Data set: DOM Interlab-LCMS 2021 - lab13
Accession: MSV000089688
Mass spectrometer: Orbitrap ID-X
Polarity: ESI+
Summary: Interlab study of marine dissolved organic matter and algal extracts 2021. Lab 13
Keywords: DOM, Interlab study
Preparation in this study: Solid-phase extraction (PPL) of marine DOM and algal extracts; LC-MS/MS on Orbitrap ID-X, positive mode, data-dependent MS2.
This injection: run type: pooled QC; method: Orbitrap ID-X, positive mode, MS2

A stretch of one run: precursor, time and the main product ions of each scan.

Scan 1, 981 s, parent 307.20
m/z  intensity
58.48  0.017
59.78  0.017
63.04  0.338
64.08  0.015
68.90  0.015
72.93  0.017
86.08  0.077
91.07  0.513
107.26  0.021
130.12  1.000
137.20  0.029
146.84  0.021
146.85  0.028
146.86  0.020
147.72  0.014
158.04  0.016
159.12  0.020
173.54  0.027
185.07  0.021
198.17  0.094
228.16  0.016
242.62  0.015
242.63  0.015
266.23  0.026
307.49  0.028

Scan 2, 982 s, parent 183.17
m/z  intensity
57.00  0.012
59.99  0.249
73.01  0.015
101.06  0.038
114.08  0.072
119.09  0.506
132.11  0.018
140.13  0.038
141.13  0.020
142.12  1.000
143.13  0.022
155.14  0.059
173.54  0.040
183.17  0.015
183.19  0.089

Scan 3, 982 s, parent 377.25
m/z  intensity
64.20  0.044
65.04  0.083
65.72  0.045
78.05  0.050
81.03  0.092
86.23  0.050
89.15  0.367
91.07  1.000
121.45  0.051
130.22  0.061
133.22  0.146
146.85  0.062
146.86  0.049
159.12  0.545
170.69  0.047
173.54  0.089
177.29  0.075
188.85  0.047
195.32  0.435
227.18  0.093
229.29  0.065
247.17  0.055
251.91  0.047
253.50  0.052
277.51  0.056
295.23  0.115
359.46  0.059
370.89  0.058

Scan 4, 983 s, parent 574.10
m/z  intensity
77.47  0.038
81.03  0.065
81.23  0.037
83.71  0.034
89.15  0.044
91.07  0.068
97.01  0.034
108.07  0.041
133.22  0.042
134.22  0.050
159.12  0.044
173.54  0.153
210.98  0.044
217.14  0.119
227.18  0.103
231.44  0.044
244.18  0.066
283.54  0.345
284.63  0.043
475.61  0.041
492.62  0.041
548.29  0.036
556.96  0.036
574.06  0.418
574.10  1.000

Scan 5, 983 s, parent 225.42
m/z  intensity
57.99  0.012
59.00  0.025
76.02  0.013
85.03  0.015
99.06  0.115
100.07  0.180
100.21  0.019
103.06  0.018
114.08  0.013
116.08  0.022
117.09  0.338
118.10  1.000
124.21  0.012
125.19  0.014
126.10  0.022
127.09  0.021
128.10  0.021
136.12  0.012
140.13  0.234
141.14  0.464
142.14  0.013
144.10  0.217
153.29  0.021
162.13  0.414
180.16  0.013
185.17  0.240
225.35  0.019
225.42  0.052

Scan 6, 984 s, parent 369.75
m/z  intensity
86.18  0.016
91.07  0.022
108.07  0.010
110.03  0.010
137.13  0.009
140.39  0.010
173.54  0.081
173.55  0.017
281.14  0.009
324.65  0.641
324.67  0.010
325.65  0.101
357.23  0.009
363.89  0.009
369.63  0.025
369.66  0.218
369.75  0.499
369.79  1.000

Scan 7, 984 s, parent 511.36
m/z  intensity
81.03  0.066
87.13  0.055
89.15  0.159
90.50  0.053
91.07  1.000
112.52  0.059
125.29  0.054
125.58  0.056
130.12  0.241
133.22  0.098
146.83  0.053
146.84  0.066
146.85  0.096
159.12  0.569
172.57  0.052
173.54  0.145
177.29  0.067
217.11  0.076
221.36  0.086
227.18  0.676
239.14  0.230
248.62  0.053
261.15  0.176
266.23  0.104
307.20  0.744
308.20  0.098
443.31  0.064
492.22  0.053

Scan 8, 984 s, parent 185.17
m/z  intensity
57.99  0.038
59.00  0.057
61.99  0.130
62.99  0.034
76.02  0.032
99.06  0.068
100.07  0.030
116.08  0.029
117.09  0.535
118.10  0.618
119.12  0.020
121.08  0.303
122.09  0.037
126.10  0.040
140.13  0.987
141.14  1.000
142.12  0.045
143.13  0.050
144.12  0.654
145.13  0.071
157.15  0.023
162.13  0.089
173.54  0.067
173.55  0.105
181.19  0.090
182.20  0.076
185.17  0.121
185.19  0.076

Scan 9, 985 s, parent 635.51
m/z  intensity
91.07  0.298
159.12  0.413
160.13  0.014
173.54  0.021
173.55  0.022
227.18  1.000
228.18  0.048
295.23  0.064
363.29  0.197
364.29  0.017
431.34  0.125

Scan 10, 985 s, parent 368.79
m/z  intensity
91.07  0.005
173.54  0.019
324.65  0.207
368.79  1.000
368.82  0.007

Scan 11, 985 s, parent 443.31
m/z  intensity
83.91  0.017
84.21  0.017
91.07  1.000
109.91  0.017
119.91  0.017
121.54  0.018
130.12  0.059
131.12  0.017
131.35  0.017
132.66  0.018
135.28  0.019
159.12  0.342
173.54  0.057
173.55  0.110
173.85  0.020
217.11  0.052
227.18  0.219
239.14  0.223
261.15  0.156
266.23  0.047
279.18  0.031
307.20  0.300
321.29  0.019
425.51  0.019

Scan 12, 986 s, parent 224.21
m/z  intensity
57.00  0.090
58.12  0.070
59.12  0.063
73.01  0.067
79.13  0.058
91.14  0.051
93.16  0.256
98.07  0.090
114.08  1.000
115.06  0.124
121.18  0.123
132.10  0.147
133.09  0.109
138.10  0.217
142.10  0.494
155.14  0.225
156.13  0.299
157.14  0.114
160.10  0.075
160.13  0.186
165.22  0.164
166.29  0.093
178.13  0.208
179.17  0.166
183.14  0.113
183.17  0.194
201.17  0.241
224.35  0.408

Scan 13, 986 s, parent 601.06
m/z  intensity
89.15  0.145
104.29  0.021
133.22  0.128
134.22  0.025
173.53  0.026
173.54  0.079
177.29  0.050
188.45  0.018
221.36  0.023
344.77  0.017
357.50  0.023
415.67  0.056
416.67  0.077
468.88  0.018
560.07  0.049
561.08  1.000
562.08  0.219
591.74  0.020

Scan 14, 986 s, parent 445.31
m/z  intensity
81.03  0.090
83.69  0.035
87.21  0.031
87.49  0.031
89.15  0.046
90.20  0.032
91.07  1.000
101.80  0.032
101.88  0.029
112.13  0.034
139.47  0.036
154.47  0.033
159.12  0.343
162.19  0.033
164.25  0.037
173.54  0.068
173.55  0.178
219.11  0.053
227.18  0.232
241.14  0.163
263.15  0.110
282.31  0.035
288.23  0.037
309.20  0.227
320.89  0.033
445.68  0.043

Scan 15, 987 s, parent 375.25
m/z  intensity
63.04  0.059
75.39  0.034
75.58  0.030
87.60  0.031
91.07  1.000
103.31  0.031
126.33  0.033
130.12  0.166
159.12  0.139
173.54  0.392
227.18  0.044
239.14  0.170
261.15  0.086
269.58  0.031
270.79  0.033
307.20  0.046

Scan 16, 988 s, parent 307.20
m/z  intensity
60.83  0.016
63.04  0.348
65.71  0.016
88.57  0.017
91.07  1.000
125.96  0.017
129.07  0.016
130.12  0.715
137.20  0.034
138.20  0.034
152.84  0.016
159.12  0.040
171.18  0.038
173.54  0.125
173.55  0.028
198.17  0.087
199.15  0.017
217.11  0.029
229.73  0.017
239.14  0.045
252.13  0.019

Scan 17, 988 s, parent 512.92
m/z  intensity
83.94  0.021
87.13  0.038
89.15  0.762
90.15  0.037
91.07  0.236
130.22  0.040
133.22  0.766
134.22  0.058
159.12  0.132
173.54  0.114
177.29  0.212
219.11  0.027
221.36  0.026
227.18  0.127
227.42  0.021
239.39  0.035
241.14  0.059
263.15  0.066
276.64  0.020
283.46  0.128
309.20  0.188
327.53  1.000
327.55  0.027
328.53  0.166
377.25  0.023
495.88  0.079
512.92  0.154
513.01  0.020

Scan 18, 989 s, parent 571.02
m/z  intensity
81.03  0.049
83.03  0.031
87.13  0.057
89.15  0.911
90.15  0.058
91.07  0.079
95.45  0.024
133.22  0.774
134.22  0.067
159.12  0.048
173.54  0.069
173.55  0.120
177.29  0.248
221.36  0.057
227.18  0.047
239.39  0.028
253.11  0.036
283.46  0.082
299.16  0.106
307.20  0.030
327.53  0.079
371.60  1.000
372.60  0.251
390.44  0.023
540.08  0.061
553.98  0.051
554.98  0.049
571.02  0.293

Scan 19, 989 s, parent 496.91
m/z  intensity
75.00  0.017
88.99  0.015
89.15  0.690
90.10  0.018
90.15  0.023
91.25  0.020
121.89  0.016
133.22  0.580
133.80  0.018
134.22  0.018
146.85  0.031
146.86  0.016
149.66  0.021
173.54  0.030
177.29  0.137
195.32  0.051
197.39  0.031
239.39  0.045
275.55  0.018
283.46  1.000
284.46  0.116
331.16  0.017
342.54  0.019
479.87  0.052
480.87  0.019
496.91  0.060

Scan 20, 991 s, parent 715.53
m/z  intensity
91.07  0.539
159.12  0.494
164.81  0.062
173.54  0.687
186.15  0.064
227.18  1.000
239.15  0.129
261.15  0.153
282.46  0.054
294.54  0.060
307.20  0.822
319.68  0.069
322.06  0.063
331.66  0.061
351.01  0.059
375.26  0.103
409.12  0.062
443.31  0.360
479.78  0.059

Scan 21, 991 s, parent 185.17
m/z  intensity
57.99  0.041
59.00  0.046
61.99  0.119
62.99  0.014
76.02  0.035
99.06  0.058
100.07  0.036
103.06  0.025
116.08  0.030
117.09  0.554
118.10  0.628
121.08  0.236
126.10  0.052
140.13  0.979
141.14  1.000
142.12  0.048
142.14  0.028
143.13  0.024
144.10  0.019
144.12  0.567
145.13  0.032
157.15  0.019
162.13  0.065
173.54  0.078
181.19  0.071
182.20  0.084
185.17  0.127
185.19  0.042

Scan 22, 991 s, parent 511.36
m/z  intensity
71.20  0.020
81.03  0.037
87.03  0.020
88.95  0.023
89.15  0.056
90.33  0.022
91.07  1.000
130.12  0.067
133.22  0.032
159.12  0.480
162.47  0.022
173.54  0.078
173.55  0.039
200.61  0.022
217.11  0.082
227.18  0.535
228.18  0.029
239.14  0.266
261.15  0.177
266.23  0.040
267.36  0.020
279.18  0.048
307.20  0.696
308.20  0.057
321.10  0.022
352.03  0.021
375.25  0.037
444.12  0.025

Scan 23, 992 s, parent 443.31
m/z  intensity
81.03  0.012
84.40  0.010
91.07  1.000
130.12  0.019
159.12  0.349
173.54  0.021
173.54  0.098
185.07  0.012
217.11  0.021
227.18  0.234
239.14  0.194
258.18  0.012
261.15  0.141
279.18  0.033
280.21  0.017
304.23  0.013
307.20  0.234
308.20  0.016

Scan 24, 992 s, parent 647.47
m/z  intensity
91.07  0.584
106.54  0.031
110.38  0.026
139.54  0.032
159.12  0.429
173.54  0.297
183.76  0.030
191.37  0.031
196.27  0.034
217.11  0.051
227.18  1.000
239.14  0.189
259.48  0.030
261.15  0.141
279.18  0.050
307.20  0.796
308.20  0.033
363.29  0.057
375.25  0.073
443.31  0.288
444.31  0.046

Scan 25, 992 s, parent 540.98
m/z  intensity
87.13  0.039
89.15  0.664
91.07  0.087
133.22  0.730
146.84  0.042
146.85  0.050
146.86  0.034
159.12  0.048
173.54  0.033
173.54  0.057
177.29  0.190
177.30  0.045
197.39  0.038
201.15  0.165
221.36  0.038
227.18  0.044
239.39  0.050
283.56  0.052
284.57  0.092
285.57  0.049
301.61  0.039
327.53  1.000
328.53  0.176
337.26  0.068
523.94  0.065
524.94  0.034
540.98  0.145
541.08  0.069

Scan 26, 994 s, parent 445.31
m/z  intensity
81.03  0.065
81.30  0.018
83.39  0.015
91.07  1.000
93.16  0.020
106.95  0.016
126.16  0.018
130.12  0.022
150.05  0.020
159.12  0.305
173.54  0.072
219.11  0.024
227.18  0.257
241.14  0.151
263.15  0.122
281.17  0.038
302.95  0.021
309.20  0.182
310.20  0.032
445.68  0.032

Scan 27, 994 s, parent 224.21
m/z  intensity
57.00  0.077
58.12  0.054
59.12  0.055
73.01  0.056
79.13  0.081
93.16  0.244
98.07  0.113
114.08  1.000
115.06  0.191
121.18  0.112
132.10  0.138
133.09  0.144
138.10  0.284
142.10  0.501
155.14  0.204
156.13  0.405
157.14  0.141
160.10  0.126
160.13  0.196
165.22  0.197
166.29  0.061
175.17  0.062
178.13  0.283
179.17  0.187
183.14  0.157
183.17  0.168
201.17  0.305
224.35  0.481

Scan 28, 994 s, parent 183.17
m/z  intensity
57.00  0.020
59.99  0.307
73.01  0.012
101.06  0.294
114.08  0.114
117.09  0.018
119.09  1.000
129.09  0.038
132.10  0.015
140.13  0.025
141.13  0.021
142.10  0.018
142.12  0.784
143.13  0.012
155.14  0.026
183.19  0.012

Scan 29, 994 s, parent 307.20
m/z  intensity
63.04  0.133
91.07  1.000
106.22  0.011
130.12  0.285
132.13  0.013
137.20  0.028
159.12  0.044
173.54  0.063
198.17  0.039
217.11  0.021
239.14  0.057
261.15  0.012
280.21  0.014
284.18  0.011
307.46  0.012

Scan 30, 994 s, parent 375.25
m/z  intensity
63.04  0.025
65.93  0.020
72.79  0.019
91.07  1.000
105.67  0.017
107.50  0.017
108.97  0.019
124.04  0.017
130.12  0.091
132.60  0.017
157.13  0.019
159.12  0.230
172.93  0.019
173.53  0.018
173.54  0.033
173.55  0.020
185.07  0.033
199.08  0.032
217.11  0.040
227.18  0.078
239.14  0.198
253.11  0.030
261.15  0.102
269.14  0.029
271.14  0.122
289.16  0.028
294.18  0.041
307.20  0.085
